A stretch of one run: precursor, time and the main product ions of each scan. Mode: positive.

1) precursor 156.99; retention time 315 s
115.964 999
74.938 294
133.975 214
125.003 186
106.992 138
92.948 95
97.008 64
78.997 28
72.938 20
110.072 20

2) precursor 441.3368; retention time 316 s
95.086 999
137.132 814
81.070 634
109.101 572
123.117 475
121.101 278
149.132 186
107.085 182
135.117 162
147.116 162
57.071 151
69.070 146
199.148 145
133.101 136
173.132 135
119.086 132
215.143 132
159.117 131
83.086 128
161.132 127
93.070 126
185.133 124

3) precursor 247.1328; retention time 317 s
216.114 999
232.109 283
173.096 145
247.133 127
217.119 114
217.086 89
201.091 72
63.987 37
187.112 29
233.113 23
202.098 21

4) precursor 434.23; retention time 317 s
181.086 999
216.114 484
195.065 301
169.086 233
209.117 212
195.101 195
232.109 151
182.089 146
217.118 130
247.133 124
166.062 103
194.093 76
154.062 73
265.143 71
197.081 57
210.120 47
173.096 46
63.941 46
178.099 45
196.105 38
248.136 37
138.068 34

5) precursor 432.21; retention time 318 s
181.086 999
216.114 528
195.065 312
209.117 248
169.086 225
193.086 208
195.101 204
232.109 171
247.132 170
205.122 156
208.109 154
221.117 140
224.104 119
166.062 99
194.093 91
265.143 81
154.062 77
168.078 74
197.081 73
209.082 71
173.096 55
217.122 46

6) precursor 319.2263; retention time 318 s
175.148 999
221.153 866
60.045 269
119.086 255
83.050 124
135.117 115
107.086 113
133.101 112
121.101 103
147.116 102
109.101 97
319.223 85
95.086 83
185.132 82
222.157 80
203.143 45
81.071 44
123.117 41
105.070 34
282.281 32
93.070 30
145.102 29

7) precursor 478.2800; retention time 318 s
181.086 999
216.115 689
247.133 480
195.101 339
195.065 251
182.089 223
232.109 206
169.086 143
209.117 122
248.136 105
217.119 104
197.081 75
265.142 74
166.062 73
475.146 63
147.081 62
84.059 59
89.048 54

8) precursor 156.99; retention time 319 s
115.964 999
74.938 317
133.975 197
125.002 188
106.992 146
92.948 107
97.008 57
78.998 25

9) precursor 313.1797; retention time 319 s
253.158 999
281.153 624
197.096 375
211.112 226
185.096 189
263.143 141
239.106 102
199.111 89
238.135 86
173.096 78
254.162 77
248.119 76
69.071 76
221.096 74
282.156 72
147.080 71
198.102 58
225.091 54
239.143 54
225.127 49
313.179 43
171.080 39

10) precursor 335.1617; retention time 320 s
335.161 999
107.086 115
320.723 73
295.081 67
95.086 63
140.841 58
67.055 55

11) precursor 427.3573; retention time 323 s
109.101 999
107.086 949
95.086 868
161.132 816
135.117 673
121.101 671
179.143 601
149.132 562
123.117 550
81.070 540
119.086 409
93.070 370
111.081 351
147.116 336
133.101 290
173.132 280
163.148 262
159.117 262
175.148 227
137.096 217
187.148 211
145.101 192

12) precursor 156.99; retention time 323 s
115.964 999
74.938 303
133.975 204
125.003 152
106.992 114
92.948 103
97.008 48
78.997 21
110.071 21

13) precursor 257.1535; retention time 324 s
91.055 999
257.153 568
183.080 430
155.085 403
129.070 278
211.148 237
239.143 191
117.070 171
81.070 154
169.101 139
197.096 129
141.069 120
63.911 115
95.086 101
107.086 100
111.080 94
165.070 93
105.070 79
153.070 79
143.085 71
221.132 66
123.080 62

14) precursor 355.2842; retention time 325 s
69.070 999
95.086 949
81.070 944
83.086 714
67.055 659
55.055 646
109.101 467
97.101 381
93.070 308
57.034 307
121.101 288
107.086 237
79.055 182
123.117 161
57.071 146
133.101 144
135.117 130
119.085 116
97.065 102
105.070 94
91.054 92
147.116 89

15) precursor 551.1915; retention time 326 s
153.054 999
171.065 889
533.181 645
125.060 619
97.065 604
55.019 531
109.065 491
515.170 364
381.133 308
135.044 189
407.113 148
107.049 109
534.183 99
399.143 98
79.055 97
425.123 73
83.050 68
81.070 63
339.121 60
119.061 52
172.069 51
273.077 51

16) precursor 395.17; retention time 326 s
98.097 999
311.117 519
182.154 174
105.034 57
57.070 43
85.065 41
312.121 38
95.086 31
69.070 31
121.065 30
119.086 30

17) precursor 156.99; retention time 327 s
115.964 999
74.938 310
133.974 203
125.002 147
106.992 120
92.948 107
97.008 50
78.997 20
116.973 20

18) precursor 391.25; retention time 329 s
149.023 999
391.246 326
71.086 108
57.071 105
150.026 34
167.033 21

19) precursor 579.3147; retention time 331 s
203.053 999
399.251 484
419.204 440
183.099 310
579.313 227
217.159 106
400.255 42
420.207 42
204.056 30

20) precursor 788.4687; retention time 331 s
788.468 999
716.411 619
688.417 318
760.472 173
717.422 137
770.455 105
689.416 41
761.481 40
646.354 35
675.383 30
603.329 26
771.451 23
496.901 23
132.884 21
75.884 19

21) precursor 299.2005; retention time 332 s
213.127 999
211.112 603
173.096 559
187.112 482
199.112 361
281.190 279
225.127 223
201.127 198
185.096 175
197.096 168
239.143 148
147.080 144
299.201 133
83.086 132
215.143 118
214.130 113
159.080 108
241.159 108
109.102 99
95.086 99
55.055 97
171.080 96

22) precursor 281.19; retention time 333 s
211.112 999
281.190 684
225.127 655
173.096 467
95.086 438
109.101 393
187.112 335
239.143 318
197.096 295
185.096 218
199.112 215
252.151 211
147.080 170
83.086 158
69.070 137
253.158 127
55.055 109
81.070 105
212.117 104
266.167 101
171.081 95
67.055 93

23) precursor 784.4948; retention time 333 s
784.494 999
712.437 957
684.442 607
756.499 344
713.439 196
766.482 131
685.444 83
571.360 82
642.387 79
457.316 72
570.329 71
601.406 62
599.357 60
757.505 57
643.410 53
516.353 53
503.321 47
377.254 22

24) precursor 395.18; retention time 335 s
98.097 999
311.117 535
182.154 150
395.175 42
312.120 32
153.018 29
99.100 28
294.092 24
96.081 24

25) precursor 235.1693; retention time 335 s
235.169 999
179.106 453
57.071 350
64.024 70
180.110 27
189.164 19
219.138 19
123.044 19
119.085 19
133.101 19
161.132 10
95.086 10
64.020 9
107.086 9

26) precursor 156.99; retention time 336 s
115.964 999
74.938 312
133.975 217
125.002 126
92.948 104
106.992 95
97.008 39
116.973 21

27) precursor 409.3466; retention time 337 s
95.086 999
121.101 688
107.086 640
109.101 615
135.117 517
81.070 468
63.915 460
149.132 437
187.148 434
133.101 408
147.117 407
119.086 392
177.164 388
189.164 385
175.148 380
161.132 377
163.148 366
123.117 337
203.180 336
105.070 321
159.116 304
145.101 280

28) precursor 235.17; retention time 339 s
235.169 999
189.164 568
179.106 485
57.071 330
135.080 247
217.159 231
199.148 224
107.086 214
95.086 212
133.101 188
81.070 177
119.086 166
161.132 162
153.091 160
219.061 147
69.070 130
147.117 123
93.070 86
105.070 81
121.101 80
109.101 74
161.096 73

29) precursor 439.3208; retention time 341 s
95.086 999
107.086 796
121.101 776
109.101 691
189.163 588
135.117 527
133.101 442
147.117 434
81.070 415
203.179 403
119.086 400
161.132 352
177.163 335
149.132 316
175.148 292
163.148 281
93.070 280
123.117 264
187.148 260
159.117 254
191.179 245
137.132 245

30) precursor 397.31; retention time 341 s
161.132 999
147.117 756
121.101 328
95.086 306
135.117 282
191.179 246
109.101 234
133.101 220
247.133 215
119.086 185
203.179 184
107.086 175
81.070 162
149.132 155
189.164 146
123.117 133
105.070 130
277.143 124
137.132 120
163.148 119
159.117 90
63.906 90

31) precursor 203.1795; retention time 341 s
203.179 999
95.086 662
147.117 564
109.101 355
119.086 247
81.070 228
123.117 226
105.070 209
133.101 193
121.101 159
161.132 118
107.086 111
63.933 97
93.070 61
84.960 61
161.096 49
69.070 46
67.055 42
148.120 41
135.117 38
91.055 37
83.086 36

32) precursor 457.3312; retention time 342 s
95.086 999
109.101 784
121.101 570
107.086 479
81.070 446
133.101 373
177.164 368
137.132 345
123.117 332
135.116 320
147.117 319
187.148 308
127.112 298
119.086 282
93.070 249
189.163 228
161.132 224
149.132 219
113.060 212
173.132 210
185.133 202
85.065 195

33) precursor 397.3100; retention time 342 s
161.132 999
147.117 742
95.086 342
133.101 309
121.101 305
135.117 275
109.101 229
191.179 207
162.136 203
107.086 195
119.085 187
203.179 173
81.070 158
123.117 150
149.132 149
189.163 141
148.120 133
105.070 125
137.132 109
163.148 105
217.195 104
93.070 100

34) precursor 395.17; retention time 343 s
98.097 999
311.117 508
182.154 177
95.086 37
159.116 37
133.101 34
81.070 34
312.119 32
119.085 30
85.065 29
147.116 29
121.101 26
109.101 26

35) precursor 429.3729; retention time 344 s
95.086 999
109.101 772
81.070 736
135.117 697
149.132 645
121.101 504
107.086 499
161.132 472
147.117 469
163.148 469
175.148 426
63.980 401
123.117 377
189.164 362
133.101 313
93.070 296
203.180 286
105.070 284
177.164 271
119.085 270
187.148 256
69.070 189

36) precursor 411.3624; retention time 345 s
95.086 999
81.070 821
109.101 630
107.086 517
135.117 458
147.117 458
121.101 429
189.164 391
161.132 370
133.101 365
149.132 346
163.148 338
119.086 310
123.117 302
187.148 291
93.070 289
175.148 271
203.179 267
105.070 234
177.163 201
145.101 195
69.070 187

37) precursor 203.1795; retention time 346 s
203.179 999
147.117 617
95.086 591
109.101 411
133.101 308
81.070 279
107.086 277
119.086 244
105.070 242
161.132 195
121.101 177
123.117 130
93.070 114
84.960 101
175.148 79
69.070 66
67.055 52
135.117 48
148.120 35
161.096 34
55.055 34
91.054 33

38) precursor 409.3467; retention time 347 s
203.179 999
95.086 712
177.164 693
149.132 612
205.158 563
107.086 526
121.101 485
163.148 394
109.101 392
175.148 372
189.164 324
133.101 290
81.070 284
147.117 271
187.148 261
135.117 243
119.086 222
161.132 221
93.070 183
163.111 177
105.070 162
123.117 145

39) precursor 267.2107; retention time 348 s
131.086 999
123.117 244
267.211 143
183.117 94
145.101 91
197.132 90
171.117 89
81.070 74
157.101 72
109.102 69
211.148 69
95.086 65
169.101 54
159.117 52
143.086 51
132.089 42
69.071 36
119.086 32
225.164 30
107.086 29
93.070 28
155.085 27

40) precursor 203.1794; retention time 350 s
133.101 999
203.179 895
147.117 685
105.070 446
95.086 411
119.086 395
109.101 328
161.132 259
107.086 258
81.070 227
121.101 172
175.148 132
69.070 103
93.070 95
123.117 86
84.960 83
91.055 80
134.104 76
55.055 56
180.098 55
56.965 53
135.117 52

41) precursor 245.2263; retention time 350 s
245.226 999
133.101 810
161.132 713
147.117 658
121.101 631
95.086 624
119.086 612
81.070 564
175.148 480
93.070 447
107.086 437
135.117 424
149.132 385
105.070 385
163.148 379
109.101 346
67.055 343
91.055 283
189.164 261
69.070 232
123.117 210
79.055 170

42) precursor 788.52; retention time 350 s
715.455 999
687.460 556
788.516 482
716.458 411
759.518 351
688.463 254
760.519 175
769.502 127
714.451 113
686.457 93
574.379 79
770.501 77
646.430 73
645.406 68
460.336 67
602.371 59
573.353 53
630.431 47
604.425 44
519.370 43
506.341 42
459.331 40

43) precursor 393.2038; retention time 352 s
393.204 999
187.036 491
149.023 136
150.026 74
187.148 29
157.016 26
95.086 24
199.149 22
119.086 22
151.027 21
188.152 21
358.718 20
225.143 19
174.990 18
188.041 18
200.170 18
168.025 17
57.070 17

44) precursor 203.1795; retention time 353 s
203.179 999
147.117 505
95.086 469
133.101 446
109.101 328
107.086 290
105.070 258
119.086 250
121.101 203
81.070 189
161.132 185
175.148 120
93.070 101
69.070 86
123.117 73
84.960 67
64.014 65
91.054 63
67.055 52
83.086 50
135.117 49
64.017 40

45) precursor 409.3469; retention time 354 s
107.086 999
95.086 923
177.164 803
205.159 705
109.101 523
203.179 515
121.101 474
149.132 434
175.148 424
189.164 365
133.101 360
81.070 339
119.086 331
135.117 322
163.148 317
187.148 317
147.117 246
161.132 225
163.112 200
93.070 197
105.070 188
145.101 174

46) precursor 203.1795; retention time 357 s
203.179 999
147.117 688
95.086 488
133.101 420
109.101 368
81.070 331
119.086 313
107.086 309
105.070 293
161.132 272
121.101 222
84.960 201
93.070 127
175.148 120
123.117 109
69.070 92
91.054 60
135.117 57
116.952 56
67.055 54
180.984 31
148.120 26

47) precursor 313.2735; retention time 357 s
57.071 999
71.086 699
85.102 394
95.086 362
57.034 298
81.070 263
83.086 214
67.055 169
109.101 160
69.070 159
313.274 126
97.102 99
55.055 92
89.060 79
218.868 76
123.117 57
103.076 46
107.086 22
111.117 20

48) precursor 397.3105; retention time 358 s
161.132 999
147.117 975
95.086 570
121.101 417
135.117 374
109.101 362
81.070 326
133.101 323
107.086 265
137.132 259
123.117 253
119.086 250
203.179 246
191.179 233
149.132 228
189.164 155
173.133 154
105.070 153
69.070 139
163.148 136
217.195 130
93.070 121

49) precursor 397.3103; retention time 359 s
161.132 999
147.117 740
95.086 417
121.101 343
135.117 299
133.101 275
109.101 249
81.070 227
119.086 223
191.179 218
107.086 215
162.136 212
137.132 198
203.179 175
123.117 165
149.132 160
189.164 154
105.070 134
163.148 132
173.133 121
148.120 118
93.070 103

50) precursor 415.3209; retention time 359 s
161.132 999
147.117 884
135.116 470
121.101 445
95.086 439
203.179 418
107.086 417
191.179 401
149.132 389
163.148 387
109.101 375
133.101 368
189.164 341
179.143 309
81.070 295
119.085 248
165.054 189
123.117 167
175.148 95
105.070 85
159.117 84
295.263 83

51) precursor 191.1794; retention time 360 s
191.179 999
121.101 881
135.117 863
95.086 729
107.086 517
109.101 390
93.070 270
69.070 239
149.132 196
81.070 147
83.086 129
97.101 122
105.963 117
163.027 89
123.117 78
133.101 75
55.055 74
79.055 43
119.049 41
56.965 39
164.046 39
145.101 38

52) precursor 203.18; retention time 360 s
203.179 999
147.117 844
81.070 568
95.086 544
109.101 534
133.101 429
119.086 356
105.070 289
107.086 286
161.132 268
121.101 249
84.960 158
93.070 134
123.117 134
135.117 95
69.070 93
175.148 73
83.086 69
65.066 65
116.952 63
91.054 61
67.055 55

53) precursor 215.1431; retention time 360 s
215.143 999
159.080 548
145.101 400
187.148 227
173.096 222
159.117 199
131.085 191
197.132 115
171.117 90
157.101 80
173.132 79
119.086 71
155.085 69
200.120 67
143.085 61
133.101 60
95.086 55
57.070 54
182.109 53
185.132 49
145.064 49
169.101 48

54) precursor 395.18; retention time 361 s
98.097 999
311.117 554
182.154 190
312.118 40
81.070 34
121.101 26
95.086 26
57.071 25
69.070 24
109.102 24

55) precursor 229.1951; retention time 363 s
229.195 999
159.117 590
173.132 550
145.101 199
187.148 182
147.117 165
121.101 150
133.101 115
95.086 112
119.086 107
131.086 105
201.163 99
107.086 97
109.101 88
135.117 83
81.070 79
93.070 57
160.120 49
174.136 48
105.070 42
123.117 37
161.132 28

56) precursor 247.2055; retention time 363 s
229.195 999
123.080 813
175.148 799
173.132 551
247.205 467
159.117 462
95.086 449
107.086 308
119.086 283
121.101 277
109.101 211
133.101 206
81.070 177
147.117 156
187.148 156
135.117 146
145.101 137
111.081 133
137.096 128
93.070 117
163.148 114
123.117 112

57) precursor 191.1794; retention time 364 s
135.117 999
191.179 981
121.101 956
95.086 932
109.101 814
107.086 565
81.070 526
93.070 362
149.133 301
83.086 212
69.070 206
97.102 159
55.055 154
79.055 123
123.117 115
67.055 107
163.028 74
105.963 57
122.105 56
136.120 40
110.105 40
57.070 40

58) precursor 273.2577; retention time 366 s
95.086 999
163.148 957
149.132 811
273.257 770
109.101 743
135.117 742
123.117 716
121.101 665
107.086 607
69.070 576
81.070 568
177.163 489
137.132 471
203.179 446
217.195 414
189.164 355
83.086 327
111.117 311
191.179 310
175.148 294
133.101 260
161.132 258

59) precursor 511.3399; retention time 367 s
451.318 999
63.983 523
511.338 418
452.322 156
69.071 37
83.086 36
149.861 34
114.091 32
70.989 32
92.030 30
225.866 30

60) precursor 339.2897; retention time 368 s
69.071 999
83.086 752
95.086 704
81.070 606
97.102 524
55.055 483
57.034 433
57.071 417
67.055 390
109.102 329
121.101 324
71.086 284
135.117 218
93.070 191
107.086 180
85.102 141
111.117 117
123.117 110
149.133 104
79.055 94
97.065 88
111.081 78

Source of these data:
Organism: Euphorbiaceae
Instrument: Q-Exactive Plus
Study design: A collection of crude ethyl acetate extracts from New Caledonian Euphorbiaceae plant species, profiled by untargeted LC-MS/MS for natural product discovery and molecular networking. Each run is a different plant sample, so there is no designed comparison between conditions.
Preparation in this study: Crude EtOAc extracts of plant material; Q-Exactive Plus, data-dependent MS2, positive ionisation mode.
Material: plant crude extract
Method: Q-Exactive Plus, ddMS2, positive mode
Setting: New Caledonia
Extract: ethyl acetate
Title: New Caledonian Euphorbiaceae part1
